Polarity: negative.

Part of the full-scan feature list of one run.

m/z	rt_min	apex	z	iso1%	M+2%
959.679	17.71	7.1e1	-	-	-
884.656	17.71	6.9e1	-	-	-
911.680	17.71	6.7e1	-	-	-
945.691	17.72	7.9e1	-	-	-
467.321	17.72	7.1e1	-	-	-
135.894	17.72	7.8e1	-	-	-
263.162	17.73	8.7e1	-	-	-
1005.729	17.74	1.4e2	1	75	-
613.426	17.74	1.4e2	1	46	-
943.704	17.74	8.6e1	-	-	-
684.506	17.76	1.4e2	-	-	-
919.679	17.76	6.3e1	-	-	-
1008.740	17.76	6.1e1	-	-	-
1078.767	17.76	6.0e1	-	-	-
136.889	17.77	2.1e2	-	-	-
923.671	17.77	6.0e1	-	-	-
887.683	17.78	1.3e3	1	68	26
883.654	17.78	1.3e2	-	-	-
184.857	17.82	6.8e2	-	-	-
140.866	17.82	3.6e2	-	-	-
137.873	17.82	1.0e2	-	-	-
695.584	17.82	8.5e1	-	-	-
103.914	17.82	7.3e1	-	-	-
147.902	17.82	6.4e1	-	-	-
168.832	17.83	1.1e3	-	-	-
174.825	17.83	7.1e2	-	-	-
316.728	17.83	2.0e2	-	-	-
173.832	17.83	1.1e2	-	-	-
125.873	17.84	1.9e2	-	-	-
302.712	17.84	1.5e2	-	-	-
141.868	17.84	1.2e2	-	-	-
241.795	17.85	9.7e1	-	-	-
162.828	17.86	1.0e3	-	-	-
164.832	17.86	5.6e2	-	-	-
201.801	17.86	3.0e2	-	-	-
158.845	17.86	1.8e2	-	-	-
166.833	17.86	1.0e2	-	-	-
196.814	17.86	6.7e1	-	-	-
267.742	17.88	1.2e2	-	-	-
269.737	17.88	1.1e2	-	-	-
271.736	17.88	6.0e1	-	-	-
126.881	17.91	1.3e2	-	-	-
128.876	17.91	9.1e1	-	-	-
287.797	17.91	7.6e1	-	-	-
136.871	17.95	7.5e1	-	-	-
253.833	17.95	7.3e1	-	-	-
180.899	17.96	8.1e1	-	-	-
297.826	17.97	6.1e1	-	-	-
173.870	17.98	7.5e1	-	-	-
307.854	18.00	7.7e1	-	-	-
136.909	18.00	7.0e1	-	-	-
217.862	18.00	6.3e1	-	-	-
180.896	18.01	6.3e1	-	-	-
102.948	18.02	1.2e2	-	-	-
263.862	18.02	8.8e1	-	-	-
217.860	18.02	7.1e1	-	-	-
190.926	18.03	9.6e1	-	-	-
146.937	18.03	8.7e1	-	-	-
262.857	18.04	6.9e1	-	-	-
307.858	18.12	6.9e1	-	-	-
